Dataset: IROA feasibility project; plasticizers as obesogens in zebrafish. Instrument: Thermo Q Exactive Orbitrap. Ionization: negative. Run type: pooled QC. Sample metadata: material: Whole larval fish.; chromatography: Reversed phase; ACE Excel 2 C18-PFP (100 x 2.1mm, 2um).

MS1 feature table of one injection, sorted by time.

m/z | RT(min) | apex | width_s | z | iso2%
117.114 | 2.67 | 1.6e4 | 3 | - | -
302.898 | 2.68 | 1.8e4 | 6 | - | -
92.025 | 2.68 | 1.5e4 | 2 | - | -
310.931 | 2.69 | 2.0e4 | 8 | - | -
219.893 | 2.69 | 2.2e4 | 4 | - | -
160.918 | 2.70 | 2.1e4 | 7 | - | -
536.897 | 2.70 | 1.5e4 | 4 | - | -
160.842 | 2.71 | 1.5e4 | 2 | - | -
178.884 | 2.71 | 1.5e4 | 2 | - | -
129.976 | 2.71 | 1.5e4 | 6 | - | -
88.901 | 2.72 | 7.6e4 | 2 | - | -
89.075 | 2.73 | 1.2e5 | 3 | - | -
149.008 | 2.74 | 1.8e4 | 2 | - | -
118.966 | 2.74 | 1.6e4 | 3 | - | -
112.989 | 2.74 | 2.0e4 | 3 | - | -
198.894 | 2.75 | 2.7e4 | 6 | - | -
88.899 | 2.76 | 1.0e5 | 2 | - | -
238.877 | 2.76 | 2.5e4 | 3 | - | -
120.002 | 2.79 | 2.3e4 | 5 | - | -
226.928 | 2.79 | 2.2e4 | 1 | - | -
197.940 | 2.80 | 1.9e4 | 1 | - | -
99.019 | 2.80 | 1.5e4 | 2 | - | -
208.917 | 2.81 | 2.6e4 | 62 | - | -
308.914 | 2.82 | 2.0e4 | 7 | - | -
231.932 | 2.82 | 1.6e4 | 2 | - | -
219.949 | 2.83 | 1.5e4 | 2 | - | -
89.077 | 2.83 | 6.7e4 | 1 | - | -
440.885 | 2.84 | 2.0e4 | 14 | - | -
157.979 | 2.85 | 2.2e4 | 6 | - | -
89.075 | 2.85 | 1.3e5 | 2 | - | -
88.899 | 2.85 | 1.3e5 | 2 | - | -
446.899 | 2.85 | 1.7e4 | 7 | - | -
82.971 | 2.85 | 1.5e4 | 6 | - | -
103.040 | 2.86 | 1.5e4 | 2 | - | -
240.910 | 2.87 | 5.7e4 | 223 | - | -
299.859 | 2.88 | 1.8e4 | 2 | - | -
219.893 | 2.89 | 2.2e4 | 2 | - | -
118.965 | 2.90 | 1.7e4 | 1 | - | -
212.966 | 2.90 | 1.6e4 | 3 | - | -
100.988 | 2.91 | 8.3e4 | 40 | - | -
230.975 | 2.91 | 2.1e4 | 1 | - | -
88.901 | 2.91 | 1.1e5 | 1 | - | -
117.114 | 2.91 | 1.5e4 | 1 | - | -
89.076 | 2.92 | 9.8e4 | 2 | - | -
144.975 | 2.92 | 3.1e4 | 3 | - | -
137.035 | 2.92 | 2.6e4 | 3 | - | -
88.899 | 2.92 | 1.2e5 | 2 | - | -
120.002 | 2.94 | 2.1e4 | 3 | - | -
230.975 | 2.94 | 2.2e4 | 1 | - | -
226.928 | 2.94 | 1.5e4 | 3 | - | -
180.999 | 2.97 | 2.1e4 | 1 | - | -
88.902 | 2.97 | 7.4e4 | 3 | - | -
136.932 | 2.98 | 1.9e4 | 2 | - | -
128.959 | 2.98 | 1.7e4 | 4 | - | -
188.913 | 2.99 | 7.4e4 | 249 | - | -
100.988 | 2.99 | 7.5e4 | 9 | - | -
78.958 | 2.99 | 2.5e4 | 15 | - | -
170.921 | 2.99 | 1.6e4 | 1 | - | -
178.958 | 3.03 | 2.9e4 | 68 | - | -
84.990 | 3.04 | 1.3e5 | 322 | - | -
88.899 | 3.05 | 1.3e5 | 1 | - | -
258.971 | 3.05 | 1.9e4 | 1 | - | -
318.829 | 3.06 | 1.9e4 | 4 | - | -
263.939 | 3.07 | 2.2e4 | 3 | - | -
219.949 | 3.07 | 1.6e4 | 4 | - | -
144.945 | 3.08 | 2.0e4 | 10 | - | -
199.936 | 3.08 | 1.6e4 | 1 | - | -
229.915 | 3.09 | 1.6e4 | 1 | - | -
89.075 | 3.10 | 1.2e5 | 1 | - | -
286.934 | 3.10 | 1.9e4 | 4 | - | -
111.973 | 3.11 | 3.4e4 | 151 | - | -
114.989 | 3.11 | 1.8e4 | 2 | - | -
219.893 | 3.12 | 2.1e4 | 6 | - | -
446.899 | 3.12 | 1.7e4 | 2 | - | -
176.952 | 3.13 | 1.6e4 | 2 | - | -
299.859 | 3.13 | 1.6e4 | 1 | - | -
197.940 | 3.14 | 2.1e4 | 1 | - | -
134.036 | 3.14 | 3.0e4 | 5 | - | -
179.029 | 3.15 | 1.8e4 | 3 | - | -
230.975 | 3.15 | 1.9e4 | 2 | - | -
181.045 | 3.15 | 1.6e4 | 3 | - | -
89.076 | 3.16 | 8.1e4 | 1 | - | -
206.973 | 3.16 | 1.6e4 | 2 | - | -
238.891 | 3.16 | 5.8e4 | 346 | - | -
115.999 | 3.17 | 2.4e4 | 2 | - | -
208.938 | 3.18 | 1.6e4 | 2 | - | -
89.077 | 3.19 | 6.4e4 | 2 | - | -
157.979 | 3.20 | 1.9e4 | 3 | - | -
127.015 | 3.20 | 1.7e4 | 2 | - | -
117.019 | 3.21 | 1.5e4 | 5 | - | -
162.988 | 3.22 | 1.7e4 | 4 | - | -
268.953 | 3.23 | 3.5e4 | 70 | - | -
88.901 | 3.24 | 1.2e5 | 2 | - | -
334.877 | 3.25 | 1.7e4 | 3 | - | -
302.899 | 3.25 | 1.9e4 | 1 | - | -
144.945 | 3.25 | 1.9e4 | 3 | - | -
178.884 | 3.25 | 1.6e4 | 2 | - | -
212.966 | 3.25 | 1.6e4 | 2 | - | -
313.946 | 3.26 | 1.9e4 | 1 | - | -
150.983 | 3.27 | 1.5e4 | 1 | - | -
149.009 | 3.27 | 1.9e4 | 1 | - | -
180.999 | 3.28 | 1.8e4 | 3 | - | -
524.861 | 3.28 | 1.6e4 | 3 | - | -
88.966 | 3.29 | 1.3e5 | 2 | - | -
198.894 | 3.30 | 3.3e4 | 7 | - | -
310.931 | 3.31 | 2.8e4 | 3 | - | -
112.989 | 3.31 | 1.9e4 | 3 | - | -
290.933 | 3.32 | 2.1e4 | 3 | - | -
352.931 | 3.32 | 1.8e4 | 6 | - | -
136.932 | 3.32 | 2.3e4 | 2 | - | -
117.114 | 3.33 | 1.9e4 | 2 | - | -
116.850 | 3.33 | 1.6e4 | 3 | - | -
88.901 | 3.33 | 1.5e5 | 3 | - | -
89.024 | 3.35 | 3.4e4 | 6 | - | -
112.989 | 3.35 | 1.9e4 | 2 | - | -
318.829 | 3.37 | 1.5e4 | 3 | - | -
120.002 | 3.37 | 2.3e4 | 3 | - | -
129.976 | 3.38 | 2.0e4 | 2 | - | -
219.893 | 3.39 | 2.0e4 | 2 | - | -
197.963 | 3.39 | 1.5e4 | 2 | - | -
232.974 | 3.39 | 7.9e4 | 216 | - | -
204.980 | 3.39 | 5.5e4 | 203 | - | -
222.936 | 3.39 | 2.8e4 | 13 | - | -
231.978 | 3.39 | 2.2e4 | 15 | - | -
88.901 | 3.40 | 9.3e4 | 3 | - | -
221.941 | 3.40 | 4.2e4 | 15 | - | -
146.966 | 3.40 | 1.6e4 | 8 | - | -
132.995 | 3.40 | 7.4e4 | 6 | - | -
185.083 | 3.40 | 2.1e4 | 4 | - | -
384.032 | 3.40 | 1.9e4 | 3 | - | -
298.064 | 3.40 | 4.2e4 | 5 | - | -
292.044 | 3.40 | 2.7e4 | 4 | - | -
97.004 | 3.40 | 1.7e4 | 4 | - | -
248.054 | 3.41 | 1.1e5 | 5 | 1 | -
316.044 | 3.41 | 7.5e4 | 4 | - | -
148.990 | 3.41 | 2.1e4 | 5 | - | -
288.950 | 3.41 | 2.0e4 | 2 | - | -
248.087 | 3.41 | 4.1e4 | 4 | - | -
244.045 | 3.41 | 2.9e4 | 4 | - | -
395.161 | 3.41 | 2.7e4 | 3 | - | -
212.967 | 3.41 | 2.4e4 | 6 | - | -
203.983 | 3.41 | 1.5e4 | 2 | - | -
389.143 | 3.42 | 2.2e4 | 3 | - | -
131.998 | 3.42 | 1.7e4 | 3 | - | -
366.051 | 3.42 | 1.5e4 | 4 | - | -
100.988 | 3.42 | 9.1e4 | 42 | - | -
148.954 | 3.42 | 6.2e4 | 11 | - | -
210.972 | 3.42 | 5.1e4 | 4 | - | -
187.090 | 3.42 | 4.9e4 | 5 | - | -
360.033 | 3.42 | 3.2e4 | 4 | - | -
322.061 | 3.42 | 3.1e4 | 5 | - | -
310.025 | 3.42 | 2.7e4 | 5 | - | -
211.981 | 3.43 | 2.0e4 | 1 | - | -
242.067 | 3.43 | 2.0e4 | 3 | - | -
88.902 | 3.44 | 9.4e4 | 2 | - | -
117.018 | 3.44 | 2.0e4 | 5 | - | -
114.984 | 3.44 | 1.9e4 | 4 | - | -
116.949 | 3.44 | 1.6e4 | 6 | - | -
117.114 | 3.44 | 1.5e4 | 1 | - | -
119.947 | 3.44 | 2.5e4 | 6 | - | -
298.916 | 3.45 | 3.7e4 | 9 | - | -
117.016 | 3.46 | 1.5e4 | 7 | - | -
208.937 | 3.47 | 1.6e4 | 5 | - | -
157.979 | 3.48 | 2.1e4 | 8 | - | -
127.049 | 3.48 | 1.6e4 | 4 | - | -
310.917 | 3.49 | 1.5e4 | 3 | - | -
299.859 | 3.49 | 1.6e4 | 2 | - | -
100.985 | 3.49 | 2.6e4 | 9 | - | -
308.915 | 3.49 | 2.0e4 | 4 | - | -
89.011 | 3.50 | 1.4e5 | 2 | - | -
128.959 | 3.50 | 1.5e4 | 2 | - | -
99.020 | 3.51 | 1.5e4 | 3 | - | -
229.963 | 3.51 | 2.0e4 | 5 | - | -
219.949 | 3.51 | 1.8e4 | 4 | - | -
238.877 | 3.52 | 2.6e4 | 4 | - | -
89.077 | 3.52 | 3.5e4 | 2 | - | -
219.893 | 3.52 | 2.8e4 | 4 | - | -
162.988 | 3.52 | 2.0e4 | 5 | - | -
318.829 | 3.53 | 1.6e4 | 4 | - | -
263.939 | 3.54 | 1.9e4 | 4 | - | -
334.877 | 3.55 | 1.6e4 | 3 | - | -
117.114 | 3.55 | 1.6e4 | 3 | - | -
231.932 | 3.56 | 1.9e4 | 1 | - | -
219.893 | 3.56 | 1.8e4 | 2 | - | -
126.944 | 3.56 | 1.5e4 | 3 | - | -
88.901 | 3.57 | 1.3e5 | 3 | - | -
222.947 | 3.57 | 3.2e4 | 95 | - | -
208.947 | 3.57 | 3.0e4 | 130 | - | -
146.010 | 3.58 | 1.6e4 | 2 | - | -
226.928 | 3.58 | 1.8e4 | 3 | - | -
88.899 | 3.59 | 1.3e5 | 2 | - | -
330.922 | 3.59 | 1.9e4 | 8 | - | -
313.945 | 3.62 | 1.7e4 | 1 | - | -
308.930 | 3.62 | 2.0e4 | 2 | - | -
144.945 | 3.62 | 1.9e4 | 9 | - | -
88.899 | 3.63 | 1.5e5 | 2 | - | -
88.901 | 3.64 | 9.6e4 | 1 | - | -
219.893 | 3.67 | 2.5e4 | 2 | - | -
136.932 | 3.67 | 2.1e4 | 1 | - | -
196.941 | 3.69 | 1.7e4 | 4 | - | -
232.902 | 3.69 | 8.5e4 | 220 | - | -
89.077 | 3.71 | 3.0e4 | 2 | - | -
88.899 | 3.72 | 1.2e5 | 1 | - | -
310.931 | 3.74 | 2.2e4 | 6 | - | -
88.901 | 3.75 | 1.2e5 | 2 | - | -
254.028 | 3.75 | 3.0e4 | 4 | - | -
160.842 | 3.75 | 1.9e4 | 4 | - | -
197.940 | 3.75 | 1.7e4 | 1 | - | -
352.931 | 3.76 | 2.1e4 | 2 | - | -
210.038 | 3.76 | 5.6e4 | 5 | - | -
272.010 | 3.76 | 2.0e4 | 2 | - | -
419.906 | 3.76 | 1.7e4 | 4 | - | -
116.949 | 3.76 | 1.5e4 | 8 | - | -
198.894 | 3.76 | 2.9e4 | 3 | - | -
246.970 | 3.76 | 2.8e4 | 13 | - | -
180.999 | 3.76 | 2.0e4 | 3 | - | -
530.879 | 3.79 | 2.7e4 | 26 | - | -
89.010 | 3.79 | 1.4e5 | 3 | - | -
127.015 | 3.80 | 2.1e4 | 2 | - | -
100.988 | 3.81 | 7.8e4 | 3 | - | -
310.917 | 3.81 | 1.5e4 | 3 | - | -
230.975 | 3.85 | 1.9e4 | 2 | - | -
88.899 | 3.85 | 1.3e5 | 2 | - | -
89.076 | 3.86 | 1.1e5 | 2 | - | -
259.876 | 3.86 | 4.0e4 | 5 | - | -
198.918 | 3.86 | 1.6e4 | 1 | - | -
172.970 | 3.87 | 4.1e4 | 224 | - | -
157.979 | 3.88 | 2.2e4 | 4 | - | -
212.966 | 3.89 | 1.7e4 | 6 | - | -
102.020 | 3.89 | 1.7e4 | 4 | - | -
88.899 | 3.90 | 1.4e5 | 1 | - | -
112.989 | 3.90 | 1.9e4 | 2 | - | -
88.901 | 3.91 | 1.1e5 | 2 | - | -
269.855 | 3.91 | 1.5e4 | 1 | - | -
129.976 | 3.92 | 1.5e4 | 1 | - | -
136.932 | 3.94 | 1.8e4 | 2 | - | -
238.913 | 3.94 | 1.6e4 | 3 | - | -
144.923 | 3.95 | 2.9e4 | 35 | - | -
89.011 | 3.96 | 9.4e4 | 1 | - | -
120.002 | 3.96 | 1.8e4 | 6 | - | -
198.894 | 3.98 | 2.2e4 | 4 | - | -
89.077 | 3.98 | 2.7e4 | 5 | - | -
88.973 | 3.99 | 2.4e4 | 3 | - | -
114.989 | 3.99 | 1.6e4 | 1 | - | -
227.900 | 4.01 | 1.5e4 | 1 | - | -
111.020 | 4.01 | 1.5e4 | 2 | - | -
112.989 | 4.02 | 1.8e4 | 3 | - | -
263.939 | 4.02 | 1.9e4 | 1 | - | -
229.963 | 4.03 | 1.9e4 | 3 | - | -
117.114 | 4.04 | 2.1e4 | 2 | - | -
88.902 | 4.04 | 1.0e5 | 2 | - | -
231.978 | 4.04 | 2.1e4 | 1 | - | -
242.906 | 4.05 | 1.6e4 | 3 | - | -
308.930 | 4.05 | 1.7e4 | 2 | - | -
78.959 | 4.07 | 2.0e4 | 2 | - | -
290.948 | 4.07 | 3.1e4 | 16 | - | -
352.931 | 4.07 | 1.8e4 | 8 | - | -
149.009 | 4.07 | 1.6e4 | 1 | - | -
230.975 | 4.08 | 1.7e4 | 5 | - | -
258.971 | 4.10 | 1.5e4 | 3 | - | -
316.947 | 4.10 | 1.6e4 | 3 | - | -
116.035 | 4.12 | 1.5e4 | 2 | - | -
112.989 | 4.13 | 2.0e4 | 2 | - | -
203.983 | 4.13 | 1.7e4 | 2 | - | -
211.981 | 4.13 | 1.6e4 | 2 | - | -
89.076 | 4.14 | 6.5e4 | 1 | - | -
242.907 | 4.15 | 1.6e4 | 3 | - | -
334.877 | 4.15 | 1.6e4 | 2 | - | -
198.894 | 4.15 | 2.2e4 | 2 | - | -
88.902 | 4.17 | 1.2e5 | 2 | - | -
117.114 | 4.17 | 2.0e4 | 2 | - | -
89.077 | 4.18 | 7.6e4 | 1 | - | -
224.963 | 4.19 | 3.7e4 | 158 | - | -
302.899 | 4.19 | 2.1e4 | 6 | - | -
162.839 | 4.19 | 1.7e4 | 1 | - | -
117.018 | 4.20 | 1.5e4 | 7 | - | -
344.880 | 4.22 | 1.8e4 | 4 | - | -
127.015 | 4.23 | 2.4e4 | 2 | - | -
446.901 | 4.24 | 1.7e4 | 3 | - | -
290.933 | 4.24 | 1.7e4 | 3 | - | -
144.945 | 4.25 | 1.9e4 | 2 | - | -
160.918 | 4.25 | 2.0e4 | 5 | - | -
231.978 | 4.26 | 2.0e4 | 5 | - | -
226.928 | 4.27 | 1.8e4 | 2 | - | -
189.999 | 4.27 | 1.9e4 | 2 | - | -
238.877 | 4.28 | 2.6e4 | 8 | - | -
114.989 | 4.28 | 1.9e4 | 2 | - | -
136.932 | 4.28 | 1.7e4 | 8 | - | -
112.989 | 4.29 | 2.1e4 | 9 | - | -
286.934 | 4.29 | 2.0e4 | 2 | - | -
88.899 | 4.29 | 1.4e5 | 3 | - | -
231.932 | 4.30 | 1.7e4 | 1 | - | -
219.893 | 4.30 | 2.2e4 | 2 | - | -
117.115 | 4.30 | 1.9e4 | 3 | - | -
88.901 | 4.30 | 1.3e5 | 3 | - | -
91.995 | 4.33 | 1.6e4 | 3 | - | -
308.930 | 4.35 | 2.0e4 | 2 | - | -
198.894 | 4.35 | 2.5e4 | 5 | - | -
263.939 | 4.39 | 1.9e4 | 2 | - | -
88.901 | 4.39 | 6.4e4 | 1 | - | -
201.968 | 4.41 | 1.0e5 | 255 | - | -
440.884 | 4.41 | 2.0e4 | 2 | - | -
178.984 | 4.42 | 1.3e5 | 235 | - | -
238.877 | 4.43 | 3.0e4 | 3 | - | -
242.906 | 4.43 | 1.6e4 | 2 | - | -
219.893 | 4.44 | 2.4e4 | 3 | - | -
120.002 | 4.44 | 2.0e4 | 8 | - | -
144.991 | 4.45 | 1.6e4 | 1 | - | -
117.115 | 4.46 | 1.7e4 | 3 | - | -
88.901 | 4.47 | 1.3e5 | 3 | - | -
258.971 | 4.47 | 1.7e4 | 2 | - | -
112.989 | 4.48 | 2.1e4 | 5 | - | -
170.921 | 4.48 | 1.6e4 | 2 | - | -
229.963 | 4.49 | 2.1e4 | 3 | - | -
352.931 | 4.49 | 2.1e4 | 1 | - | -
148.944 | 4.50 | 1.9e4 | 2 | - | -
117.017 | 4.50 | 1.5e4 | 3 | - | -
197.940 | 4.51 | 1.5e4 | 3 | - | -
89.076 | 4.52 | 1.1e5 | 2 | - | -
191.020 | 4.53 | 1.8e4 | 3 | - | -
352.931 | 4.55 | 2.1e4 | 2 | - | -
198.894 | 4.56 | 2.5e4 | 5 | - | -
88.902 | 4.57 | 1.1e5 | 3 | - | -
302.899 | 4.57 | 1.8e4 | 3 | - | -
299.859 | 4.57 | 1.7e4 | 5 | - | -
308.914 | 4.58 | 2.2e4 | 3 | - | -
269.855 | 4.58 | 1.6e4 | 3 | - | -
88.975 | 4.59 | 2.7e4 | 1 | - | -
100.985 | 4.61 | 2.7e4 | 9 | - | -
88.901 | 4.62 | 1.1e5 | 2 | - | -
198.917 | 4.62 | 1.5e4 | 2 | - | -
89.077 | 4.63 | 6.3e4 | 3 | - | -
112.989 | 4.63 | 1.8e4 | 3 | - | -
419.906 | 4.63 | 1.6e4 | 3 | - | -
150.983 | 4.64 | 1.5e4 | 1 | - | -
238.877 | 4.64 | 3.2e4 | 4 | - | -
180.999 | 4.64 | 1.8e4 | 3 | - | -
440.884 | 4.64 | 1.8e4 | 5 | - | -
334.920 | 4.64 | 7.3e4 | 217 | - | -
199.937 | 4.65 | 1.5e4 | 1 | - | -
144.975 | 4.66 | 3.1e4 | 22 | - | -
310.917 | 4.66 | 1.7e4 | 3 | - | -
263.939 | 4.67 | 1.9e4 | 3 | - | -
112.989 | 4.68 | 1.8e4 | 3 | - | -
88.901 | 4.68 | 9.9e4 | 2 | - | -
103.999 | 4.68 | 1.8e4 | 3 | - | -
216.929 | 4.69 | 1.1e5 | 228 | - | -
530.879 | 4.69 | 2.8e4 | 3 | - | -
202.941 | 4.69 | 7.0e4 | 234 | - | -
219.893 | 4.70 | 2.4e4 | 4 | - | -
197.940 | 4.70 | 1.8e4 | 2 | - | -
91.995 | 4.71 | 1.7e4 | 5 | - | -
80.974 | 4.72 | 2.7e4 | 41 | - | -
196.941 | 4.73 | 1.9e4 | 1 | - | -
191.020 | 4.74 | 1.8e4 | 2 | - | -
211.981 | 4.74 | 1.7e4 | 2 | - | -
88.902 | 4.75 | 9.9e4 | 1 | - | -
274.352 | 4.75 | 1.5e4 | 1 | - | -
290.933 | 4.76 | 1.9e4 | 6 | - | -
310.931 | 4.76 | 2.2e4 | 4 | - | -
352.931 | 4.76 | 2.1e4 | 9 | - | -
160.918 | 4.76 | 1.9e4 | 8 | - | -
230.975 | 4.76 | 1.8e4 | 2 | - | -
89.077 | 4.78 | 3.0e4 | 1 | - | -
330.922 | 4.78 | 1.8e4 | 4 | - | -
116.850 | 4.78 | 1.6e4 | 2 | - | -
419.906 | 4.78 | 1.5e4 | 3 | - | -
308.914 | 4.80 | 2.0e4 | 4 | - | -
258.971 | 4.80 | 1.9e4 | 2 | - | -
117.114 | 4.81 | 1.9e4 | 2 | - | -
116.850 | 4.81 | 1.5e4 | 2 | - | -
344.880 | 4.81 | 1.7e4 | 2 | - | -
126.944 | 4.81 | 1.5e4 | 5 | - | -
156.962 | 4.83 | 2.9e4 | 29 | - | -
88.901 | 4.83 | 1.1e5 | 2 | - | -
246.970 | 4.83 | 2.3e4 | 4 | - | -
446.899 | 4.83 | 1.6e4 | 5 | - | -
112.989 | 4.85 | 2.1e4 | 4 | - | -
118.992 | 4.85 | 2.0e4 | 19 | - | -
231.931 | 4.86 | 1.5e4 | 1 | - | -
256.902 | 4.87 | 2.1e4 | 3 | - | -
88.901 | 4.88 | 1.0e5 | 2 | - | -
91.995 | 4.88 | 1.6e4 | 3 | - | -
144.945 | 4.88 | 2.1e4 | 6 | - | -
116.035 | 4.90 | 1.5e4 | 13 | - | -
434.869 | 4.90 | 1.5e4 | 3 | - | -
244.925 | 4.91 | 1.5e4 | 1 | - | -
259.876 | 4.91 | 3.7e4 | 61 | - | -
231.978 | 4.91 | 2.0e4 | 4 | - | -
88.901 | 4.92 | 1.2e5 | 1 | - | -
102.949 | 4.92 | 1.5e4 | 3 | - | -
263.939 | 4.94 | 2.2e4 | 3 | - | -
89.076 | 4.95 | 7.1e4 | 3 | - | -
78.958 | 4.95 | 2.6e4 | 7 | - | -
374.912 | 4.95 | 2.4e4 | 9 | - | -
112.989 | 4.95 | 1.7e4 | 4 | - | -
144.945 | 4.95 | 2.3e4 | 1 | - | -
302.899 | 4.98 | 1.9e4 | 6 | - | -
88.899 | 5.00 | 1.4e5 | 2 | - | -
138.965 | 5.00 | 4.9e4 | 218 | - | -
